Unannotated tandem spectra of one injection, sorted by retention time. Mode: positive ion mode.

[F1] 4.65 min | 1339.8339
# Ion m/z	Rel. Int. (%)
1339.8340	100
1337.8171	12
678.4055	5
678.9080	4
679.4067	2
686.3908	2
686.8936	1
1336.8197	1
991.5988	1
1102.6700	1

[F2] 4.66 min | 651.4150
# Ion m/z	Rel. Int. (%)
338.2082	100
239.1387	90
140.0701	48
211.1441	41
324.1924	34
469.2775	29
384.2251	27
483.2930	26
580.3466	24
339.2104	21

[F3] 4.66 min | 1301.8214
# Ion m/z	Rel. Int. (%)
976.5845	100
806.4780	77
1087.6528	69
721.4249	60
891.5308	57
977.5879	53
1088.6555	42
636.3713	32
807.4813	32
892.5337	26

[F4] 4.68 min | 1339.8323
# Ion m/z	Rel. Int. (%)
1337.8175	100
1339.8296	90

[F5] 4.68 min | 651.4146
# Ion m/z	Rel. Int. (%)
338.2080	100
239.1392	98
140.0700	44
211.1438	44
324.1921	31
469.2769	28
384.2244	24
580.3468	21
339.2097	21
554.3300	20

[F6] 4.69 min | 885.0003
# Ion m/z	Rel. Int. (%)
346.1768	100
445.2451	92
199.1079	38
446.2500	28
318.1826	27
636.3724	26
130.0857	22
347.1801	19
638.3869	19
825.9109	18

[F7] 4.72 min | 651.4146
# Ion m/z	Rel. Int. (%)
338.2079	100
239.1396	85
140.0697	52
211.1444	45
469.2792	26
554.3281	22
384.2231	21
568.3477	21
310.2121	20
324.1912	18

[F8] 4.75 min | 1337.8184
# Ion m/z	Rel. Int. (%)
1337.8177	100
677.3937	1
677.8930	1
445.2472	1

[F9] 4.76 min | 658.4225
# Ion m/z	Rel. Int. (%)
338.2078	100
239.1393	83
211.1438	37
140.0701	35
483.2932	30
360.1920	29
594.3615	28
568.3463	25
509.3087	22
339.2112	21

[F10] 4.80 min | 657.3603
# Ion m/z	Rel. Int. (%)
239.1389	100
338.2075	77
140.0700	71
211.1441	51
398.2401	44
483.2930	39
360.1928	39
299.1714	35
594.3608	34
509.3089	29

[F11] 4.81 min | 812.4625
# Ion m/z	Rel. Int. (%)
346.1769	100
638.3881	60
199.1075	57
445.2457	56
539.3195	41
201.1233	40
639.3903	26
318.1798	24
397.2456	22
360.1912	19

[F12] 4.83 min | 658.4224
# Ion m/z	Rel. Int. (%)
338.2072	100
239.1387	84
211.1433	41
140.0699	36
483.2925	32
594.3600	29
568.3458	24
398.2394	21
339.2104	20
509.3075	20

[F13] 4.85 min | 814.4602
# Ion m/z	Rel. Int. (%)
201.1232	100
445.2451	56
346.1760	48
624.3717	33
199.1074	21
539.3185	18
446.2477	15
397.2441	14
318.1814	11
625.3746	11

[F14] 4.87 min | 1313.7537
# Ion m/z	Rel. Int. (%)
395.1971	100
492.2510	37
396.2003	29
605.3343	19
990.5986	18
445.2440	15
493.2524	14
735.4415	13
820.4948	13
1101.6674	12

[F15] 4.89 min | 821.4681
# Ion m/z	Rel. Int. (%)
201.1231	100
445.2454	57
346.1771	49
638.3879	32
199.1071	22
539.3188	21
446.2490	15
397.2448	15
639.3910	12
347.1799	12

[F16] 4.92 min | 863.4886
# Ion m/z	Rel. Int. (%)
346.1769	100
624.3729	73
445.2453	69
431.2296	36
199.1075	31
130.0858	28
539.3194	27
625.3752	23
332.1606	20
347.1801	20

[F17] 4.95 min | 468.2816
# Ion m/z	Rel. Int. (%)
286.1764	100
183.1488	79
211.1442	43
155.1174	42
189.1231	21
183.1124	16
70.0653	16
287.1794	14
184.1524	10
212.1466	6

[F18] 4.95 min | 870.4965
# Ion m/z	Rel. Int. (%)
346.1763	100
445.2448	85
638.3875	70
199.1074	40
431.2300	31
539.3195	30
130.0851	27
639.3900	26
446.2486	22
347.1792	21

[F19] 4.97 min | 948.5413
# Ion m/z	Rel. Int. (%)
445.2450	100
346.1765	86
286.1764	63
446.2481	27
277.1548	27
468.2825	26
360.1920	25
624.3729	24
841.4830	21
528.2822	21

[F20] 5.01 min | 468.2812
# Ion m/z	Rel. Int. (%)
286.1764	100
183.1492	85
211.1440	46
155.1176	44
189.1233	22
70.0654	19
183.1127	19
287.1791	17
184.1520	12
212.1477	7

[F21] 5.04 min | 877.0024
# Ion m/z	Rel. Int. (%)
445.2452	100
346.1763	94
638.3879	73
199.1076	36
539.3194	28
639.3912	27
446.2487	27
130.0858	24
360.1920	23
318.1817	20

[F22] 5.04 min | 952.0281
# Ion m/z	Rel. Int. (%)
445.2451	100
346.1766	93
263.1390	79
360.1922	65
638.3878	57
286.1764	54
542.2980	53
431.2294	47
300.1921	47
397.2448	32

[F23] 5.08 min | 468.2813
# Ion m/z	Rel. Int. (%)
286.1765	100
183.1489	97
211.1442	35
155.1172	34
84.0808	22
287.1805	17
183.1126	13
184.1522	12
175.1067	6
212.1482	5

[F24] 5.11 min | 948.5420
# Ion m/z	Rel. Int. (%)
346.1765	100
445.2452	88
528.2828	55
300.1924	54
624.3727	37
446.2487	24
841.4836	21
347.1799	20
443.2299	20
397.2451	18

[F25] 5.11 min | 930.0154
# Ion m/z	Rel. Int. (%)
263.1393	100
346.1768	46
431.2305	44
445.2461	39
624.3736	34
360.1938	23
397.2453	19
332.1601	19
264.1424	17
542.2999	13

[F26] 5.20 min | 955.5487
# Ion m/z	Rel. Int. (%)
445.2445	100
346.1762	60
300.1914	54
277.1544	50
360.1919	39
542.2981	33
841.4822	28
624.3712	28
446.2482	22
397.2444	20

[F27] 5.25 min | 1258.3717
# Ion m/z	Rel. Int. (%)
263.1384	100
445.2442	78
1082.6246	61
1083.6252	35
346.1756	30
638.3878	24
446.2469	20
542.2953	18
841.4817	16
264.1411	14

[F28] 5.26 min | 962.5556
# Ion m/z	Rel. Int. (%)
445.2446	100
346.1754	77
360.1911	60
300.1913	56
542.2953	42
638.3868	36
446.2477	34
841.4812	25
397.2440	23
334.1763	20

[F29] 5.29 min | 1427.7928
# Ion m/z	Rel. Int. (%)
445.2446	100
1068.6111	53
841.4819	46
1069.6133	30
346.1757	29
397.2450	25
446.2483	25
756.4304	24
624.3723	23
912.5195	22

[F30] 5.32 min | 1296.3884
# Ion m/z	Rel. Int. (%)
445.2448	100
334.1766	95
1082.6268	80
542.2972	57
516.2815	52
1083.6294	46
360.1927	44
346.1769	41
1068.6090	37
841.4862	35

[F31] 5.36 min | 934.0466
# Ion m/z	Rel. Int. (%)
243.1705	100
445.2452	75
346.1762	55
638.3878	41
360.1924	26
446.2481	18
542.2983	18
199.1073	17
539.3192	14
639.3911	14

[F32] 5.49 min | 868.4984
# Ion m/z	Rel. Int. (%)
346.1763	100
445.2452	99
199.1075	48
294.1809	38
638.3868	31
446.2475	26
347.1802	24
318.1812	22
653.3645	20
471.2609	19

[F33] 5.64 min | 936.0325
# Ion m/z	Rel. Int. (%)
445.2453	100
346.1763	81
277.1547	62
199.1075	33
608.3765	30
446.2475	27
294.1828	24
653.3646	20
347.1803	18
360.1911	17

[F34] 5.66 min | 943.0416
# Ion m/z	Rel. Int. (%)
277.1547	100
445.2448	71
346.1763	52
622.3925	35
446.2482	19
360.1918	18
278.1581	17
199.1073	16
542.2971	14
623.3958	13

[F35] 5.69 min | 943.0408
# Ion m/z	Rel. Int. (%)
277.1548	100
445.2447	78
346.1763	57
622.3921	24
360.1917	24
446.2483	22
199.1078	18
278.1588	16
542.2977	16
624.3725	13

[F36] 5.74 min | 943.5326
# Ion m/z	Rel. Int. (%)
277.1548	100
445.2449	68
346.1767	45
360.1924	24
263.1396	21
624.3721	20
278.1577	19
446.2492	17
439.2900	16
542.2972	15

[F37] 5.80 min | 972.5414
# Ion m/z	Rel. Int. (%)
445.2448	100
334.1764	87
346.1761	75
360.1919	58
542.2976	41
516.2813	29
446.2483	28
624.3738	27
841.4819	23
397.2441	20

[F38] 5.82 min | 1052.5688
# Ion m/z	Rel. Int. (%)
445.2452	100
161.0594	60
494.2302	47
346.1771	46
360.1943	41
542.2974	36
841.4839	32
446.2467	30
334.1740	22
676.3348	19

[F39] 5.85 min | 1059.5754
# Ion m/z	Rel. Int. (%)
445.2447	100
494.2289	88
161.0590	68
360.1925	54
346.1761	50
542.2979	41
638.3873	38
676.3345	33
495.2335	27
841.4825	26

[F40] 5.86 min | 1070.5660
# Ion m/z	Rel. Int. (%)
445.2433	100
346.1749	68
446.2481	35
698.3157	35
161.0587	27
494.2257	25
1057.5048	24
841.4827	19
360.1914	18
756.4337	18

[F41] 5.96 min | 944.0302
# Ion m/z	Rel. Int. (%)
277.1536	100
445.2437	100
346.1757	65
263.1386	34
624.3723	30
360.1916	27
446.2475	25
199.1064	24
481.2895	22
397.2449	20

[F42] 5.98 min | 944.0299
# Ion m/z	Rel. Int. (%)
277.1547	100
445.2449	98
346.1757	74
263.1384	45
624.3683	32
360.1930	29
446.2470	25
199.1076	22
542.2997	19
841.4839	17

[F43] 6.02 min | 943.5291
# Ion m/z	Rel. Int. (%)
277.1553	100
445.2431	96
346.1759	71
263.1376	40
199.1076	29
446.2464	29
278.1570	27
624.3729	27
360.1935	24
638.3881	22

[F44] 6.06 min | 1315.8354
# Ion m/z	Rel. Int. (%)
990.5994	100
820.4934	85
735.4411	81
1101.6665	73
905.5449	57
991.6026	52
636.3738	42
1102.6689	42
821.4937	38
551.3188	31

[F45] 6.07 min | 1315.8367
# Ion m/z	Rel. Int. (%)
990.5983	100
820.4946	82
735.4421	77
991.6052	66
1101.6677	65
905.5459	52
1102.6733	47
636.3713	42
821.4988	39
736.4443	30

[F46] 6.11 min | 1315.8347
# Ion m/z	Rel. Int. (%)
990.5992	100
820.4941	79
735.4384	77
1101.6669	76
905.5466	55
991.6038	53
636.3721	52
1102.6730	50
821.4972	40
736.4431	34

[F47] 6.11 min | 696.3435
# Ion m/z	Rel. Int. (%)
581.2463	100
637.3091	72
659.2816	70
582.2407	35
137.0582	31
267.1192	30
638.3099	29
525.1795	28
421.2583	27
209.0798	26

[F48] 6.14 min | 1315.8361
# Ion m/z	Rel. Int. (%)
990.6000	100
820.4930	73
1101.6676	64
735.4431	56
905.5469	48
991.5995	44
1102.6753	41
636.3718	39
821.4967	32
736.4432	24

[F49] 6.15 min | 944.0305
# Ion m/z	Rel. Int. (%)
445.2447	100
277.1548	87
346.1762	60
360.1927	39
263.1379	31
624.3739	30
841.4806	23
278.1581	20
446.2455	18
542.3008	17

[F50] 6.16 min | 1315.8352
# Ion m/z	Rel. Int. (%)
990.5988	100
735.4408	78
820.4944	77
1101.6680	71
991.6030	50
905.5464	50
1102.6714	45
636.3719	43
821.4979	37
736.4412	31

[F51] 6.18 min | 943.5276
# Ion m/z	Rel. Int. (%)
277.1546	100
445.2449	87
346.1756	64
263.1402	25
360.1925	25
446.2495	24
624.3705	23
278.1595	22
199.1079	22
542.2974	20

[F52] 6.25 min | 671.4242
# Ion m/z	Rel. Int. (%)
671.4239	100
407.2409	54
360.2149	49
408.2433	11
361.2172	10
209.0768	5
615.3635	5
123.0414	5
137.0567	4
181.0830	4

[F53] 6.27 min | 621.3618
# Ion m/z	Rel. Int. (%)
621.3618	100
540.0067	11
521.3087	7
519.2882	5
477.9901	4
558.0145	3
565.3002	2
475.9956	2
393.9680	2
455.9869	2

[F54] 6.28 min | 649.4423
# Ion m/z	Rel. Int. (%)
345.1802	100
317.1864	71
389.1711	31
401.2434	28
318.1895	21
317.1493	21
299.1757	20
647.3914	18
123.0420	17
346.1808	17

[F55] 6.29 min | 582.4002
# Ion m/z	Rel. Int. (%)
232.1330	100
230.1173	80
276.1232	80
322.1292	53
304.1182	39
294.1340	29
204.1381	27
169.0492	22
248.1281	20
233.1364	19

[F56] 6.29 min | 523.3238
# Ion m/z	Rel. Int. (%)
521.3091	100
523.3239	95
465.2452	12
467.2615	5

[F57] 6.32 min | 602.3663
# Ion m/z	Rel. Int. (%)
602.3664	100
546.3040	11
547.3058	3
548.3183	3
353.1752	2
123.0415	2
251.1064	2
428.2401	1
279.1017	1
472.2288	1

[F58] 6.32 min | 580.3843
# Ion m/z	Rel. Int. (%)
230.1172	100
276.1234	45
302.1020	19
274.1069	16
179.0331	15
231.1211	15
232.1332	11
376.1769	10
246.1125	9
277.1270	8

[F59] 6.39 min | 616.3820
# Ion m/z	Rel. Int. (%)
616.3824	100
562.3336	12
560.3204	9
290.1403	6
336.1450	4
137.0569	3
244.1308	3
563.3417	3
246.1482	3
329.1594	3

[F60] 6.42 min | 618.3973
# Ion m/z	Rel. Int. (%)
618.3985	100
616.3813	81
540.0074	43
295.0972	19
369.1735	17
477.9907	16
558.0171	13
123.0405	11
267.1065	11
615.4604	10

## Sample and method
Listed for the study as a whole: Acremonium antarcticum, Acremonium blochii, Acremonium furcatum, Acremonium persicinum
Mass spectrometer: impact HD
Preparation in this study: Fungi grown on Cheerios-based medium, extracted, analysed by LC-MS/MS on a Bruker impact HD QTOF.
Sample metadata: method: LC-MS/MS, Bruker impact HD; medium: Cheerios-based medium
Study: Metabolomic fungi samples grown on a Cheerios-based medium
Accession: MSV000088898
